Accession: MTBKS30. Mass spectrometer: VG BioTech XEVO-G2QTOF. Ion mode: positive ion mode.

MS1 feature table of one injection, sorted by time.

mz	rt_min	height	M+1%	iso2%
251.204	7.93	1.4e2	-	-
295.227	7.93	2.1e2	-	-
186.978	7.93	1.9e2	-	-
176.091	7.93	1.8e2	-	-
224.163	7.93	4.4e2	-	-
130.964	7.93	1.8e2	-	-
428.187	7.94	1.9e2	39	-
115.964	7.94	1.2e2	-	-
648.215	7.94	1.2e2	-	-
169.978	7.94	1.6e2	-	-
199.173	7.94	1.5e2	-	-
195.996	7.94	1.4e2	-	-
251.137	7.95	3.4e2	-	-
141.981	7.95	2.4e2	-	-
181.160	7.95	2.0e2	-	-
527.191	7.95	1.2e2	-	-
163.037	7.95	3.0e2	-	-
160.098	7.95	1.5e2	-	-
511.200	7.95	4.6e2	52	-
130.010	7.98	2.0e2	-	-
130.050	7.98	1.9e2	-	-
112.520	7.98	1.7e2	-	-
297.240	7.98	1.5e2	-	-
512.194	7.98	1.5e2	-	-
156.992	7.98	1.4e2	-	-
224.168	7.98	4.2e2	-	-
148.057	7.98	1.3e2	-	-
190.957	7.99	1.2e2	-	-
224.159	8.00	2.9e2	-	-
186.951	8.00	1.2e2	-	-
199.173	8.00	1.4e2	-	-
251.200	8.00	3.0e2	-	-
121.064	8.00	1.3e2	-	-
90.506	8.01	4.0e2	-	-
141.985	8.01	1.7e2	-	-
147.930	8.01	1.6e2	-	-
213.183	8.01	1.3e2	-	-
158.958	8.02	2.5e2	-	-
251.141	8.02	2.0e2	-	-
184.984	8.02	4.8e2	-	-
186.956	8.02	1.6e2	-	-
648.198	8.02	1.3e2	-	-
199.169	8.03	1.5e2	-	-
186.983	8.03	1.5e2	-	-
128.109	8.03	1.2e2	-	-
156.987	8.03	2.5e2	-	-
184.989	8.03	2.7e2	-	-
281.249	8.03	2.1e2	-	-
149.930	8.03	1.9e2	-	-
130.049	8.03	1.6e2	-	-
223.988	8.04	2.4e2	-	-
295.226	8.04	2.0e2	-	-
165.983	8.04	1.4e2	-	-
102.034	8.04	1.3e2	-	-
251.204	8.04	1.2e2	-	-
139.985	8.05	3.5e2	-	-
188.958	8.05	1.8e2	-	-
140.995	8.05	1.6e2	-	-
282.252	8.05	1.2e2	-	-
158.116	8.05	1.2e2	-	-
648.215	8.05	1.8e2	-	-
131.537	8.05	1.4e2	-	-
188.953	8.05	1.3e2	-	-
195.994	8.05	1.3e2	-	-
190.961	8.05	1.3e2	-	-
90.507	8.06	3.2e2	-	-
130.009	8.06	2.0e2	-	-
511.191	8.07	2.2e2	-	-
112.519	8.07	2.5e2	-	-
91.504	8.07	2.3e2	-	-
295.234	8.07	1.4e2	-	-
224.163	8.08	3.6e2	-	-
163.039	8.08	2.1e2	-	-
130.053	8.08	1.4e2	-	-
511.206	8.08	1.4e2	-	-
223.983	8.08	1.2e2	-	-
188.962	8.09	1.7e2	-	-
131.533	8.09	1.4e2	-	-
251.141	8.09	2.9e2	-	-
176.092	8.09	1.2e2	-	-
129.128	8.10	3.1e2	-	-
142.122	8.10	3.0e2	-	-
182.960	8.10	2.0e2	-	-
184.089	8.10	1.3e2	-	-
156.992	8.10	1.8e2	-	-
381.079	8.10	1.5e2	-	-
135.116	8.10	1.4e2	-	-
492.252	8.10	1.3e2	-	-
186.954	8.10	1.3e2	-	-
554.304	8.11	1.7e2	-	-
169.976	8.11	1.7e2	-	-
113.018	8.11	1.5e2	-	-
547.212	8.11	3.2e2	51	-
554.317	8.11	2.9e2	-	-
111.517	8.11	2.2e2	-	-
432.228	8.11	2.2e2	-	-
421.203	8.11	2.0e2	-	-
153.130	8.11	1.4e2	-	-
224.160	8.12	3.4e2	-	-
128.106	8.12	1.3e2	-	-
148.062	8.12	1.2e2	-	-
223.988	8.13	2.2e2	-	-
140.994	8.13	1.6e2	-	-
110.016	8.15	1.8e2	-	-
195.993	8.15	1.6e2	-	-
190.955	8.16	1.2e2	-	-
421.195	8.16	2.8e2	-	-
176.091	8.16	1.3e2	-	-
148.059	8.16	1.2e2	-	-
959.340	8.16	1.2e2	-	-
113.015	8.16	1.9e2	-	-
279.229	8.16	1.4e2	-	-
142.117	8.16	1.4e2	-	-
295.222	8.16	1.1e2	-	-
185.151	8.17	1.4e2	-	-
176.087	8.17	1.5e2	-	-
188.957	8.17	1.5e2	-	-
511.198	8.18	1.3e2	-	-
130.007	8.18	2.5e2	-	-
139.986	8.18	4.1e2	-	-
163.041	8.18	2.0e2	-	-
186.957	8.18	1.3e2	-	-
121.063	8.19	1.5e2	-	-
182.961	8.19	1.6e2	-	-
297.246	8.20	1.6e2	-	-
469.272	8.20	1.5e2	-	-
525.246	8.20	3.0e2	-	-
227.201	8.20	1.3e2	-	-
149.130	8.20	1.2e2	-	-
113.016	8.21	2.2e2	-	-
176.090	8.21	1.5e2	-	-
186.953	8.21	1.3e2	-	-
149.935	8.21	1.2e2	-	-
269.210	8.22	1.5e2	-	-
158.000	8.22	3.3e2	-	-
130.007	8.22	2.2e2	-	-
233.194	8.23	1.7e2	-	-
160.100	8.23	1.2e2	-	-
112.518	8.23	3.0e2	-	-
149.931	8.23	1.7e2	-	-
113.019	8.23	1.5e2	-	-
224.172	8.24	2.0e2	-	-
188.955	8.24	1.3e2	-	-
325.237	8.24	3.2e2	-	-
142.124	8.24	2.5e2	-	-
251.204	8.24	1.5e2	-	-
90.507	8.25	4.8e2	-	-
147.929	8.25	2.0e2	-	-
176.092	8.25	1.4e2	-	-
311.299	8.25	1.2e2	-	-
113.016	8.25	2.1e2	-	-
140.995	8.25	1.9e2	-	-
130.049	8.25	1.5e2	-	-
224.165	8.26	3.3e2	-	-
281.240	8.26	1.7e2	-	-
186.983	8.26	1.2e2	-	-
190.959	8.26	1.8e2	-	-
94.044	8.26	1.4e2	-	-
279.231	8.26	2.6e2	-	-
182.963	8.27	1.6e2	-	-
149.130	8.27	1.2e2	-	-
130.965	8.27	1.2e2	-	-
156.990	8.27	1.9e2	-	-
449.104	8.27	1.4e2	-	-
186.978	8.28	2.4e2	-	-
90.501	8.28	2.2e2	-	-
169.976	8.28	1.8e2	-	-
158.960	8.28	2.9e2	-	-
113.100	8.28	1.6e2	-	-
140.991	8.28	1.3e2	-	-
91.505	8.28	1.8e2	-	-
355.104	8.28	1.4e2	-	-
111.523	8.29	2.8e2	-	-
153.130	8.29	1.4e2	-	-
213.186	8.29	1.4e2	-	-
158.004	8.29	4.3e2	-	-
225.196	8.29	1.2e2	-	-
281.248	8.30	3.2e2	26	-
297.241	8.30	1.8e2	-	-
251.202	8.30	1.9e2	-	-
511.199	8.30	1.7e2	-	-
111.116	8.32	2.0e2	-	-
91.500	8.33	1.7e2	-	-
184.991	8.33	1.5e2	-	-
295.229	8.33	1.7e2	-	-
94.046	8.33	1.2e2	-	-
128.105	8.34	1.3e2	-	-
163.034	8.34	1.9e2	-	-
193.158	8.34	1.2e2	-	-
277.217	8.34	1.4e2	-	-
176.088	8.35	1.7e2	-	-
140.995	8.35	1.3e2	-	-
110.019	8.35	2.4e2	-	-
90.501	8.35	1.6e2	-	-
190.960	8.36	1.9e2	-	-
297.245	8.36	1.8e2	-	-
251.139	8.36	3.3e2	-	-
199.168	8.36	2.3e2	-	-
121.062	8.36	1.3e2	-	-
280.233	8.36	1.2e2	-	-
279.230	8.37	3.4e2	-	-
131.532	8.37	1.5e2	-	-
227.201	8.37	1.3e2	-	-
90.506	8.37	3.4e2	-	-
142.121	8.37	2.8e2	-	-
350.175	8.37	2.0e2	-	-
156.994	8.37	1.8e2	-	-
128.950	8.37	1.8e2	-	-
165.983	8.37	1.2e2	-	-
281.246	8.38	3.3e2	-	-
694.401	8.38	2.3e2	-	-
113.016	8.38	1.9e2	-	-
121.065	8.38	1.3e2	-	-
195.994	8.38	1.3e2	-	-
497.310	8.38	2.5e2	-	-
368.152	8.38	2.2e2	-	-
188.958	8.38	2.1e2	-	-
659.362	8.38	1.7e2	-	-
177.164	8.38	1.3e2	-	-
367.150	8.39	4.6e2	60	-
497.323	8.39	2.4e2	-	-
368.147	8.39	2.3e2	-	-
128.109	8.39	1.3e2	-	-
279.234	8.39	3.2e2	-	-
335.254	8.39	2.5e2	-	-
199.166	8.39	2.5e2	-	-
715.337	8.40	2.5e2	-	-
130.049	8.40	1.7e2	-	-
369.151	8.40	1.2e2	-	-
171.147	8.41	1.5e2	-	-
91.499	8.41	1.2e2	-	-
367.152	8.42	3.9e2	-	-
297.240	8.42	2.5e2	-	-
190.955	8.42	1.4e2	-	-
188.959	8.42	1.7e2	-	-
297.243	8.43	2.2e2	-	-
160.097	8.43	1.2e2	-	-
147.930	8.44	1.7e2	-	-
102.034	8.44	1.4e2	-	-
195.172	8.44	1.2e2	-	-
141.981	8.44	2.3e2	-	-
335.201	8.44	1.7e2	-	-
186.979	8.44	1.6e2	-	-
140.994	8.44	1.5e2	-	-
182.964	8.44	1.2e2	-	-
224.162	8.44	4.9e2	-	-
280.232	8.44	1.3e2	-	-
158.961	8.45	3.4e2	-	-
130.049	8.45	2.3e2	-	-
158.003	8.45	3.7e2	-	-
186.982	8.46	2.9e2	-	-
355.099	8.46	1.2e2	-	-
90.509	8.46	2.0e2	-	-
149.928	8.46	1.4e2	-	-
142.123	8.46	2.4e2	-	-
190.956	8.46	2.0e2	-	-
186.184	8.47	1.4e2	-	-
295.230	8.47	1.4e2	-	-
476.282	8.47	2.9e2	-	-
279.236	8.47	2.1e2	-	-
421.699	8.47	2.0e2	-	-
250.130	8.47	1.3e2	-	-
89.510	8.47	1.2e2	-	-
184.986	8.50	4.3e2	-	-
91.505	8.50	1.5e2	-	-
188.957	8.50	1.7e2	-	-
182.961	8.50	1.6e2	-	-
111.521	8.51	3.6e2	-	-
227.197	8.51	1.2e2	-	-
199.168	8.51	1.4e2	-	-
519.344	8.52	1.5e2	-	-
224.169	8.52	3.2e2	-	-
91.500	8.52	2.6e2	-	-
519.315	8.52	1.7e2	-	-
131.534	8.52	1.7e2	-	-
284.912	8.52	1.5e2	-	-
279.232	8.53	3.0e2	-	-
128.949	8.53	1.2e2	-	-
295.226	8.53	1.4e2	-	-
335.203	8.53	1.3e2	-	-
130.048	8.53	1.2e2	-	-
213.183	8.54	2.4e2	-	-
158.987	8.54	1.4e2	-	-
130.007	8.55	2.0e2	-	-
110.022	8.55	1.5e2	-	-
519.336	8.55	2.3e2	-	-
90.507	8.55	3.3e2	-	-
281.246	8.55	2.7e2	-	-
160.099	8.55	1.7e2	-	-
112.519	8.56	2.7e2	-	-
141.982	8.56	2.2e2	-	-
169.977	8.56	2.0e2	-	-
131.531	8.56	1.3e2	-	-
224.164	8.57	4.5e2	-	-
297.238	8.57	2.1e2	-	-
140.995	8.57	2.0e2	-	-
147.930	8.57	1.7e2	-	-
335.198	8.57	1.3e2	-	-
158.000	8.57	2.4e2	-	-
227.200	8.57	1.7e2	-	-
186.981	8.58	3.1e2	-	-
99.514	8.58	1.3e2	-	-
163.039	8.59	2.8e2	-	-
353.269	8.59	3.2e2	-	-
281.243	8.59	2.4e2	-	-
121.064	8.59	1.3e2	-	-
251.136	8.59	2.6e2	-	-
186.987	8.60	1.5e2	-	-
279.232	8.60	3.4e2	-	-
91.502	8.60	1.8e2	-	-
648.207	8.61	1.6e2	-	-
213.184	8.61	1.3e2	-	-
280.236	8.61	1.5e2	-	-
199.172	8.61	1.5e2	-	-
188.957	8.61	2.5e2	-	-
227.195	8.61	1.4e2	-	-
149.933	8.61	1.3e2	-	-
297.243	8.62	2.4e2	-	-
295.226	8.62	1.3e2	-	-
163.034	8.62	1.2e2	-	-
165.980	8.62	1.2e2	-	-
153.131	8.62	1.2e2	-	-
225.183	8.63	2.0e2	-	-
148.061	8.64	2.1e2	-	-
102.033	8.64	1.4e2	-	-
293.208	8.64	2.6e2	-	-
279.230	8.64	2.4e2	-	-
188.951	8.67	1.8e2	-	-
112.523	8.67	1.1e2	-	-
169.975	8.67	1.2e2	-	-
110.018	8.68	2.3e2	-	-
131.534	8.68	2.0e2	-	-
147.933	8.68	1.5e2	-	-
293.211	8.68	1.9e2	-	-
190.956	8.68	1.4e2	-	-
281.248	8.68	2.4e2	-	-
251.142	8.69	2.4e2	-	-
199.169	8.69	1.6e2	-	-
149.928	8.69	1.3e2	-	-
113.016	8.69	2.5e2	-	-
156.990	8.69	1.9e2	-	-
518.316	8.69	1.4e2	-	-
227.204	8.69	1.2e2	-	-
163.040	8.69	2.5e2	-	-
224.168	8.70	2.7e2	-	-
128.108	8.70	1.3e2	-	-
297.248	8.71	2.0e2	-	-
182.963	8.71	1.6e2	-	-
223.987	8.71	1.4e2	-	-
148.060	8.72	2.0e2	-	-
160.096	8.72	1.5e2	-	-
158.007	8.72	1.7e2	-	-
130.009	8.72	1.7e2	-	-
142.122	8.73	3.1e2	-	-
165.983	8.73	1.4e2	-	-
171.148	8.73	1.2e2	-	-
158.960	8.73	3.1e2	-	-
141.983	8.73	2.1e2	-	-
163.037	8.74	2.6e2	-	-
223.988	8.74	1.8e2	-	-
112.521	8.74	1.7e2	-	-
130.048	8.74	1.7e2	-	-
335.203	8.74	1.2e2	-	-
111.521	8.74	4.1e2	-	-
251.138	8.74	3.0e2	-	-
188.958	8.74	2.3e2	-	-
153.128	8.75	1.3e2	-	-
91.502	8.76	1.7e2	-	-
130.005	8.76	1.5e2	-	-
190.956	8.76	1.6e2	-	-
140.995	8.77	1.4e2	-	-
156.988	8.78	1.6e2	-	-
149.930	8.78	1.8e2	-	-
147.931	8.78	1.4e2	-	-
148.058	8.78	1.4e2	-	-
153.131	8.78	1.3e2	-	-
251.129	8.78	1.2e2	-	-
163.040	8.79	2.9e2	-	-
160.095	8.79	1.8e2	-	-
141.983	8.79	1.5e2	-	-
297.242	8.79	2.1e2	32	-
142.120	8.79	2.2e2	-	-
190.954	8.80	1.3e2	-	-
94.043	8.80	1.2e2	-	-
163.036	8.81	2.6e2	-	-
112.521	8.81	1.4e2	-	-
279.229	8.81	3.1e2	-	-
141.979	8.82	1.4e2	-	-
281.248	8.84	2.2e2	-	-
90.501	8.84	1.8e2	-	-
142.123	8.85	3.5e2	-	-
148.063	8.85	2.0e2	-	-
163.040	8.85	2.1e2	-	-
130.007	8.86	1.7e2	-	-
131.532	8.87	3.0e2	-	-
156.989	8.87	2.6e2	-	-
110.020	8.87	1.6e2	-	-
171.151	8.87	1.5e2	-	-
251.140	8.87	2.0e2	-	-
295.226	8.87	1.8e2	-	-
